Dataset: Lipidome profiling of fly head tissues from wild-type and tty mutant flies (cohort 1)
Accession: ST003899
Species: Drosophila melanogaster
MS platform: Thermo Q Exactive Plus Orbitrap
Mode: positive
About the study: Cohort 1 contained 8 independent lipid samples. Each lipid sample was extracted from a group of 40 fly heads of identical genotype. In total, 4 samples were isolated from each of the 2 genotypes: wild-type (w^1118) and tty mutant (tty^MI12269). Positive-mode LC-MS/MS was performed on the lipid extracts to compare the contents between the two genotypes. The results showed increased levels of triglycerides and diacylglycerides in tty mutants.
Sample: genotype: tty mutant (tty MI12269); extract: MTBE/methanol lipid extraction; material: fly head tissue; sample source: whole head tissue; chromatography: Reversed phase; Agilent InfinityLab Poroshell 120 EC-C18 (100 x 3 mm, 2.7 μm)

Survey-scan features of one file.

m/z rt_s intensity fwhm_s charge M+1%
776.858 1011 7.8e4 13 - -
797.743 1011 4.9e5 26 - -
919.887 1011 1.7e5 10 - -
818.767 1011 9.6e4 4 - -
892.868 1012 2.0e5 8 - -
905.872 1012 1.7e5 11 - -
717.526 1012 1.3e5 15 - -
771.648 1012 9.9e4 12 - -
763.664 1012 7.6e4 7 - -
396.370 1012 1.9e5 10 - -
589.556 1012 1.2e5 9 1 53
703.752 1012 8.7e4 11 - -
730.575 1013 3.6e5 76 - -
458.420 1013 3.2e5 224 - -
799.678 1013 2.3e5 12 - -
742.538 1013 2.1e5 78 - -
817.765 1013 1.2e5 8 - -
830.722 1013 8.4e4 10 - -
501.374 1013 8.2e4 25 - -
611.184 1013 7.4e4 17 - -
531.889 1013 7.4e4 7 - -
622.649 1013 7.3e4 11 - -
844.783 1013 7.0e4 7 - -
811.759 1013 2.4e5 15 1 33
788.544 1013 9.0e4 8 - -
839.747 1013 8.1e4 11 - -
450.333 1014 1.1e5 19 - -
743.686 1014 7.6e4 21 - -
548.476 1014 6.7e4 5 - -
395.367 1014 5.7e5 11 - -
918.883 1014 2.2e5 9 - -
782.570 1014 6.5e4 20 - -
702.748 1015 1.8e5 10 - -
431.262 1015 1.3e5 10 - -
944.900 1015 1.3e5 11 1 64
313.273 1015 1.1e5 5 - -
599.503 1015 1.0e5 20 - -
954.848 1015 9.2e4 8 - -
538.528 1015 7.9e4 12 - -
671.574 1015 7.0e5 10 1 45
492.405 1015 4.2e5 113 1 34
663.598 1015 3.9e5 10 - -
731.578 1015 2.1e5 38 - -
694.650 1015 2.1e5 10 - -
746.570 1015 1.3e5 6 - -
930.885 1015 1.2e5 7 1 70
363.228 1015 8.6e4 8 - -
825.765 1016 5.6e5 20 - -
810.753 1016 3.4e5 13 - -
573.488 1016 8.7e4 22 - -
832.241 1016 8.4e4 13 - -
741.526 1016 8.3e4 11 - -
516.427 1016 8.1e4 17 - -
786.601 1016 7.6e4 25 - -
416.373 1016 7.3e4 5 - -
964.917 1016 5.2e5 10 - -
605.550 1016 1.2e5 11 - -
529.440 1016 1.2e5 9 - -
382.316 1016 7.4e4 9 - -
938.901 1016 7.2e4 10 - -
365.136 1016 7.1e4 7 - -
536.165 1016 6.9e4 12 - -
756.698 1016 6.5e4 14 - -
957.867 1016 6.5e4 3 - -
651.599 1017 6.6e5 8 - -
887.825 1017 4.8e5 12 - -
884.775 1017 3.5e5 12 - -
534.452 1017 1.4e5 31 - -
501.408 1017 1.4e5 15 - -
579.535 1017 1.1e5 9 - -
784.585 1017 9.5e4 8 - -
732.591 1017 8.0e4 20 - -
761.589 1017 7.4e4 12 - -
740.522 1017 1.6e5 15 - -
759.573 1017 9.6e4 13 - -
690.618 1017 9.5e4 13 - -
577.498 1017 8.3e4 9 - -
883.772 1018 4.9e5 12 - -
965.921 1018 1.7e5 9 - -
729.562 1018 1.5e5 22 - -
898.787 1018 1.3e5 32 - -
931.888 1018 7.0e4 5 - -
765.577 1018 6.5e4 17 - -
810.749 1019 2.5e5 11 - -
888.829 1019 1.5e5 11 - -
908.827 1019 8.4e4 7 - -
886.822 1019 6.9e5 13 - -
988.926 1019 4.5e5 12 - -
975.914 1019 3.5e5 12 - -
885.778 1019 1.1e5 13 - -
943.852 1019 9.7e4 19 - -
909.788 1020 2.1e5 12 - -
402.227 1020 1.1e5 9 - -
310.261 1020 1.3e5 10 - -
378.358 1020 6.5e4 9 - -
706.649 1021 2.8e5 11 1 65
974.910 1021 5.1e5 25 - -
942.848 1021 1.4e5 15 - -
1001.930 1021 1.0e5 11 - -
788.544 1021 7.6e4 19 - -
